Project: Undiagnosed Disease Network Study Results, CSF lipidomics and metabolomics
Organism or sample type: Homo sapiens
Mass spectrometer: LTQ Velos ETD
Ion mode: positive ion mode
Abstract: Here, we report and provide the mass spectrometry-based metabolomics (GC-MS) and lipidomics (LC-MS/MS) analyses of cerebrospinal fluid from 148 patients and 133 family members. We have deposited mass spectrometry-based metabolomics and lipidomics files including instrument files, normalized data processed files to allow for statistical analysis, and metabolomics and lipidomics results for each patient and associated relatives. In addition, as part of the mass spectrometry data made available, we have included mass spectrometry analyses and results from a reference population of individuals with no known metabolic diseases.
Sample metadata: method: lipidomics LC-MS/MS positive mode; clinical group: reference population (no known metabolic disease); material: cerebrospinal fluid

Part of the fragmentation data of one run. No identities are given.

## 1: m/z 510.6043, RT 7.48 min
162.1152/3 163.0891/13 191.0684/17 192.1061/34 193.1052/14 209.2474/7 210.1169/100 211.0886/7 491.6596/42 493.3335/7

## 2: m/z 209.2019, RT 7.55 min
113.1145/7 135.1539/11 139.0894/25 149.0371/42 151.1329/15 152.1114/21 153.1665/12 165.0719/3 167.1318/32 181.0695/6
182.1954/51 191.0909/100 192.1429/25

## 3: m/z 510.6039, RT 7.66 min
133.0847/6 134.0909/5 162.1115/9 163.1176/51 164.1238/33 191.0906/41 192.0966/100 193.1026/36 210.1296/78

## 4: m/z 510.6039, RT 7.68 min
162.1561/4 163.1356/13 164.1200/3 191.1192/18 192.1081/37 193.0939/14 209.1983/8 210.1302/100 211.0951/7 490.7022/4
492.5695/59 493.3352/5

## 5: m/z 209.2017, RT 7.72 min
99.1301/3 109.1497/5 121.0926/3 123.1625/3 125.1184/4 133.1453/5 135.1486/7 149.0692/30 151.1503/9 152.1397/18
163.1956/9 167.2053/20 177.2262/7 181.2049/5 182.1715/40 190.0956/3 191.1032/100 192.1866/25

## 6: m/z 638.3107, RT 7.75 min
337.0251/3 393.0885/5 394.0917/8 395.0933/7 471.1259/3 526.1859/15 527.1882/31 582.2490/26 583.2514/100

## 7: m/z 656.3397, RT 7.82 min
599.5559/3 600.2687/11 639.3087/100

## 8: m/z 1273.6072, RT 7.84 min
525.1306/11 581.2189/36 637.2918/100

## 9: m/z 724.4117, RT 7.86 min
212.0899/7 229.0700/7 397.1678/14 404.1845/11 438.1129/13 447.1930/12 453.3558/11 481.5225/27 525.4684/13 551.2953/26
557.6022/7 561.3367/9 577.4578/7 580.0445/16 589.3920/14 597.9435/7 602.4888/17 610.4396/7 625.4487/11 637.2632/15
638.3104/85 639.9258/10 648.1024/38 650.3479/5 664.3846/51 666.6061/12 668.4479/10 681.4097/16 689.1596/36 690.6085/17
691.3280/11 694.8224/8 698.6400/53 705.4384/8 706.6407/100 707.4015/62

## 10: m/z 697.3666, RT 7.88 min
107.1460/4 111.0282/4 166.8502/4 214.7868/4 229.7465/4 260.7677/7 274.1563/4 294.9189/4 360.9330/4 363.9710/5
376.2556/5 413.0372/5 439.4955/4 456.9118/5 537.7628/5 563.8695/5 581.2405/11 637.3068/6 659.2904/100 660.2944/6
678.5173/5

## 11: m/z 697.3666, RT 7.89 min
626.1589/7 637.4221/100 638.4321/6 659.3312/44 660.3151/11 688.3825/12 688.9862/11

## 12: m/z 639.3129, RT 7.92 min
337.0260/3 338.0284/3 393.0887/4 394.0917/8 395.0934/7 526.1857/13 527.1884/30 582.2488/22 583.2513/100 639.3151/15

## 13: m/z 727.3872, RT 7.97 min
313.1207/5 369.1842/35 557.2087/18 558.2106/3 613.2712/80 614.2769/16 659.2852/3 669.3349/100 670.3386/25 727.3798/5

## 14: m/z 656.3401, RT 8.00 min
596.3432/4 599.5249/5 600.2809/20 638.4168/11 639.3694/100

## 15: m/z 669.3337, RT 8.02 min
369.8554/10 370.8412/8 558.5851/49 613.2435/69 613.9799/100

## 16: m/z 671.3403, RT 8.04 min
181.0270/24 182.0305/5 189.0320/4 245.0952/8 246.0982/4 283.1107/11 284.1141/9 313.1217/26 314.1252/22 315.1271/5
369.1848/67 370.1878/88 371.1904/26 502.1503/3 557.2092/16 558.2130/56 559.2154/27 613.2716/13 614.2759/100 615.2781/58
671.3414/34

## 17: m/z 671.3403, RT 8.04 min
369.2781/5 370.2599/6 558.2627/6 613.7767/31 614.3921/100 615.1641/24

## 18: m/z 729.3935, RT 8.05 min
95.8867/3 283.1090/4 285.7223/4 313.1205/9 369.1841/26 370.1869/34 371.1920/6 385.7496/4 422.3349/4 446.1041/3
451.1190/4 522.3166/3 557.2094/9 558.2111/17 571.0307/4 613.2737/25 614.2759/76 615.2785/37 669.3359/21 670.3383/100
671.3421/45 697.5334/3

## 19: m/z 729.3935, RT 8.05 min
669.4298/20 670.3444/100 671.3115/18

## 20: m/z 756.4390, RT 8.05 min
369.1856/13 526.1609/3 557.2111/5 613.2707/48 614.2866/3 669.3353/100 670.3386/11 756.4406/16

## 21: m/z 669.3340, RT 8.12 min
181.0269/16 245.0950/7 283.1107/11 313.1216/29 369.1845/100 383.2002/3 501.1466/4 557.2086/56 613.2719/99 669.3352/46

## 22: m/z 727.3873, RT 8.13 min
107.9216/5 108.9088/4 115.0452/5 242.1824/5 246.7813/4 297.7928/5 336.2106/5 364.4513/6 369.1847/32 401.9438/5
557.2047/23 565.0717/6 613.2717/100 669.3348/99

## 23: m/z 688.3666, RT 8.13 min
122.1288/32 128.8799/29 184.0733/100 275.7181/36 326.8922/36 435.6502/35 498.6016/45 525.1617/53 557.1845/46 610.7440/34
636.4526/36 671.3787/44

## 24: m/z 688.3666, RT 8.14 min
671.4019/100

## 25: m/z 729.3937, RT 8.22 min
669.4828/18 670.3758/100 671.3528/32

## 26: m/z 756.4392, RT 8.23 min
669.3348/100 696.4243/3 738.5579/3 739.4327/7 747.3401/11 748.0963/4

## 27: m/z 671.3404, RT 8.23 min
181.0268/35 182.0302/9 183.0318/3 189.0322/5 227.0481/5 245.0948/11 246.0982/5 283.1104/11 284.1143/11 285.1157/3
313.1211/29 314.1246/29 315.1270/10 354.1919/3 369.1842/64 370.1873/100 371.1900/50 502.1481/5 503.1548/3 557.2098/12
558.2122/47 559.2146/49 613.2699/7 614.2750/71 615.2772/94 671.3401/44

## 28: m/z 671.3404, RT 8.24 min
369.2441/3 370.2274/5 558.3212/4 559.2936/5 613.4209/10 614.4171/73 615.3668/100

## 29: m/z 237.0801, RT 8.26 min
104.1195/10 123.1490/5 135.1537/6 137.1631/3 152.1781/5 163.1495/6 177.1862/11 179.0799/15 191.1750/9 195.1920/7
201.2549/6 209.1954/5 219.1639/100 220.2281/5

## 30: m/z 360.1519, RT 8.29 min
150.1514/4 283.2845/4 287.1205/5 290.2117/3 297.3003/7 300.1308/7 301.1418/12 303.2017/4 304.3083/3 311.1437/12
312.7928/3 325.2840/10 341.0338/5 342.2692/15 343.1946/100

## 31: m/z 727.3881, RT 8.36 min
239.0324/12 369.1820/4 371.1277/17 427.1895/100 613.2709/17 615.2133/14 669.3349/39 671.2765/41

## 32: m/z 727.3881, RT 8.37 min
427.1837/28 667.3618/4 669.3237/100 671.2865/61 702.0105/3 709.3987/7

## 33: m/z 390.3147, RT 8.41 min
336.3593/100 354.3493/51 372.2967/36

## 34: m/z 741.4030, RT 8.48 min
683.3777/100

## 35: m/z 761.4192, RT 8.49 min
701.5159/10 702.4963/100 703.4464/37

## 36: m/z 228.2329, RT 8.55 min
102.1226/5 151.1677/5 169.1888/7 170.1876/10 175.2015/34 193.1541/93 210.2332/33 211.1833/100

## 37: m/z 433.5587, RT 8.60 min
114.0666/4 133.0835/100

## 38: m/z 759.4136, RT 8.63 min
184.0727/7 195.1018/4 223.1706/3 245.0948/7 283.2642/27 284.2688/6 401.2109/100 564.0552/3 575.4062/4 576.4175/5
701.3606/48 704.0308/3

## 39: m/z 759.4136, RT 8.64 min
699.4233/4 700.5384/7 701.3776/100 741.3593/10 742.6069/4

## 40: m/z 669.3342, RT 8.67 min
181.0269/18 227.0479/3 245.0950/8 283.1107/12 313.1215/32 339.1734/3 369.1845/100 383.2000/3 501.1468/4 557.2087/55
613.2719/90 669.3353/41
